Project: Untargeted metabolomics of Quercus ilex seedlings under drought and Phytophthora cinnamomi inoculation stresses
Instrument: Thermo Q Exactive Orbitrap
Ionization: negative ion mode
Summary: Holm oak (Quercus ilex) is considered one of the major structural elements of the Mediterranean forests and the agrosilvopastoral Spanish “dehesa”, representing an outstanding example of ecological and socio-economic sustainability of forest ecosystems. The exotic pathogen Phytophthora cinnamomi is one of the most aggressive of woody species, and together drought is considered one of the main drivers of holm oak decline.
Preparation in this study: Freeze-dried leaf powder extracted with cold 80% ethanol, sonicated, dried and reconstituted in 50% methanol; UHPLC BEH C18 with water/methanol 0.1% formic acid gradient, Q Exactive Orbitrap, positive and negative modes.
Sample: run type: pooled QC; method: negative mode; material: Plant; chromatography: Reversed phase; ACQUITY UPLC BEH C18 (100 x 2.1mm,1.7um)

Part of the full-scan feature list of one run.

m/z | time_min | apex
145.0505 | 0.61 | 5.6e5
78.9589 | 0.62 | 4.8e6
389.9893 | 0.62 | 3.2e6
252.9634 | 0.62 | 3.1e6
377.9888 | 0.62 | 2.0e6
259.0433 | 0.62 | 1.7e6
310.9688 | 0.62 | 1.4e6
230.9818 | 0.62 | 1.3e6
247.0219 | 0.62 | 1.1e6
216.9189 | 0.62 | 9.1e5
487.1306 | 0.62 | 7.0e5
314.8957 | 0.62 | 5.4e5
133.0503 | 0.62 | 5.3e5
291.0529 | 0.63 | 4.2e6
133.0100 | 0.63 | 2.7e6
333.0269 | 0.63 | 1.3e6
419.0610 | 0.63 | 1.2e6
351.0737 | 0.63 | 1.2e6
290.0563 | 0.63 | 8.6e5
455.1042 | 0.63 | 7.0e5
335.9781 | 0.63 | 5.6e5
126.9492 | 0.63 | 5.2e5
144.9598 | 0.63 | 4.9e5
289.0172 | 0.64 | 4.4e6
232.9392 | 0.64 | 3.2e6
175.0611 | 0.64 | 3.1e6
252.9730 | 0.64 | 2.7e6
347.0229 | 0.64 | 1.7e6
319.9469 | 0.64 | 1.3e6
134.0471 | 0.64 | 1.2e6
201.0015 | 0.64 | 1.2e6
231.9309 | 0.64 | 1.2e6
389.9531 | 0.64 | 1.1e6
377.9523 | 0.64 | 1.0e6
271.0223 | 0.64 | 6.4e5
283.9025 | 0.64 | 6.0e5
350.9499 | 0.64 | 5.9e5
303.0719 | 0.64 | 5.3e5
347.9788 | 0.64 | 5.0e5
281.0876 | 0.66 | 5.0e6
605.1932 | 0.66 | 2.4e6
643.1721 | 0.66 | 1.0e6
631.0572 | 0.66 | 6.7e5
343.1242 | 0.67 | 4.6e6
159.0297 | 0.67 | 2.8e6
297.1188 | 0.67 | 2.4e6
395.0962 | 0.67 | 1.3e6
210.9624 | 0.68 | 4.1e6
304.0787 | 0.68 | 2.0e6
112.4204 | 0.68 | 8.6e5
113.5544 | 0.68 | 8.4e5
381.1031 | 0.68 | 4.5e5
261.0377 | 0.70 | 1.4e6
181.0176 | 0.70 | 9.8e5
164.0645 | 0.70 | 9.0e5
248.9601 | 0.70 | 6.6e5
315.0721 | 0.70 | 4.4e5
313.1139 | 0.71 | 2.4e6
355.0305 | 0.71 | 2.0e6
167.0209 | 0.71 | 6.8e5
113.0297 | 0.71 | 5.8e5
353.0148 | 0.71 | 5.6e5
158.9909 | 0.71 | 5.0e5
389.0361 | 0.72 | 7.6e5
239.0594 | 0.72 | 6.4e5
187.0013 | 0.72 | 5.0e5
197.0222 | 0.72 | 4.7e5
122.0245 | 0.72 | 4.6e5
191.0072 | 0.72 | 4.5e5
259.0222 | 0.74 | 1.1e6
208.9831 | 0.74 | 5.5e5
162.9028 | 0.74 | 5.4e5
171.0410 | 0.74 | 5.3e5
164.8998 | 0.74 | 4.4e5
172.0615 | 0.75 | 3.2e6
213.0014 | 0.75 | 5.8e5
197.0455 | 0.75 | 5.2e5
290.9457 | 0.76 | 1.1e6
310.9784 | 0.78 | 2.5e6
341.9077 | 0.78 | 1.4e6
130.0508 | 0.78 | 1.3e6
405.0285 | 0.78 | 1.1e6
184.9547 | 0.78 | 8.4e5
361.0582 | 0.78 | 7.8e5
294.9931 | 0.78 | 6.5e5
435.9577 | 0.78 | 6.3e5
408.9555 | 0.78 | 5.9e5
673.0895 | 0.78 | 5.6e5
217.0162 | 0.78 | 5.0e5
535.0941 | 0.78 | 4.4e5
289.9366 | 0.79 | 4.1e6
168.0665 | 0.79 | 1.5e6
259.0070 | 0.79 | 8.7e5
342.0439 | 0.79 | 5.1e5
100.9335 | 0.81 | 3.0e6
343.0668 | 0.81 | 3.0e6
349.0538 | 0.81 | 1.5e6
290.0881 | 0.81 | 1.2e6
204.0876 | 0.81 | 8.1e5
441.0451 | 0.81 | 7.4e5
160.0614 | 0.82 | 1.8e6
275.0384 | 0.82 | 1.7e6
133.0505 | 0.83 | 2.9e6
196.0226 | 0.83 | 2.2e6
247.9940 | 0.83 | 1.7e6
330.1194 | 0.83 | 5.1e5
272.9578 | 0.83 | 5.1e5
257.0778 | 0.83 | 4.4e5
227.9606 | 0.84 | 8.3e5
243.0621 | 0.86 | 1.7e6
616.0522 | 0.86 | 1.5e6
457.0514 | 0.86 | 5.5e5
315.0356 | 0.86 | 5.2e5
128.9329 | 0.87 | 4.1e6
82.9461 | 0.87 | 1.5e6
173.0818 | 0.87 | 1.4e6
289.0677 | 0.87 | 1.2e6
283.1034 | 0.87 | 1.1e6
84.9431 | 0.87 | 9.9e5
341.0389 | 0.87 | 8.5e5
130.9299 | 0.87 | 6.9e5
261.9416 | 0.87 | 6.8e5
361.0775 | 0.87 | 6.4e5
337.0927 | 0.87 | 5.7e5
119.0235 | 0.87 | 5.1e5
327.1296 | 0.89 | 4.6e5
187.0248 | 0.90 | 3.7e6
393.0807 | 0.90 | 6.6e5
180.0665 | 0.91 | 2.3e6
581.0376 | 0.91 | 1.3e6
248.0539 | 0.91 | 7.2e5
381.0674 | 0.91 | 5.6e5
300.0253 | 0.91 | 5.0e5
543.0404 | 0.93 | 8.2e5
319.0666 | 0.93 | 6.5e5
592.0286 | 0.93 | 5.1e5
236.9781 | 0.94 | 2.5e6
214.9962 | 0.94 | 2.1e6
175.0247 | 0.94 | 1.4e6
633.0734 | 0.94 | 1.3e6
185.0064 | 0.94 | 1.2e6
73.0294 | 0.94 | 1.1e6
257.0279 | 0.94 | 7.7e5
216.9444 | 0.95 | 7.1e5
317.0876 | 0.95 | 6.0e5
267.9077 | 0.95 | 5.2e5
333.0641 | 0.95 | 4.8e5
331.0670 | 0.97 | 4.5e6
142.0508 | 0.97 | 1.4e6
429.0445 | 0.97 | 8.4e5
327.0357 | 0.98 | 8.8e5
563.1614 | 0.98 | 8.5e5
237.0074 | 0.98 | 7.2e5
112.9819 | 0.99 | 2.1e6
142.9750 | 1.01 | 1.8e6
694.0627 | 1.02 | 1.0e6
91.4608 | 1.02 | 4.4e5
185.0091 | 1.03 | 1.1e6
288.9731 | 1.03 | 7.3e5
361.0776 | 1.03 | 7.1e5
881.1940 | 1.03 | 5.1e5
169.0216 | 1.03 | 4.5e5
561.0221 | 1.05 | 1.4e6
599.0197 | 1.05 | 7.6e5
610.0104 | 1.05 | 5.8e5
139.0036 | 1.05 | 5.8e5
169.0062 | 1.05 | 4.4e5
645.1883 | 1.06 | 1.5e6
549.0233 | 1.06 | 1.0e6
622.4922 | 1.06 | 4.7e5
295.1032 | 1.09 | 3.8e6
407.0438 | 1.09 | 5.1e5
329.0877 | 1.12 | 2.1e6
664.5722 | 1.12 | 7.9e5
166.9985 | 1.13 | 2.4e6
697.0563 | 1.13 | 1.6e6
685.0574 | 1.13 | 8.2e5
298.0332 | 1.13 | 6.5e5
337.0202 | 1.13 | 6.5e5
264.9754 | 1.13 | 4.4e5
735.0538 | 1.14 | 4.2e6
266.9911 | 1.14 | 4.1e6
125.0243 | 1.14 | 3.9e6
123.0087 | 1.14 | 1.8e6
339.0355 | 1.14 | 1.3e6
746.0449 | 1.14 | 8.9e5
359.0619 | 1.14 | 6.7e5
237.0016 | 1.14 | 6.0e5
313.9366 | 1.14 | 6.0e5
735.5236 | 1.14 | 5.1e5
76.2322 | 1.14 | 4.8e5
200.0564 | 1.16 | 3.9e6
664.0700 | 1.16 | 1.0e6
148.9646 | 1.16 | 5.1e5
637.0576 | 1.17 | 7.1e5
773.0921 | 1.17 | 6.8e5
745.1810 | 1.20 | 8.4e5
231.0274 | 1.20 | 7.2e5
235.0459 | 1.20 | 4.5e5
165.0556 | 1.21 | 8.1e5
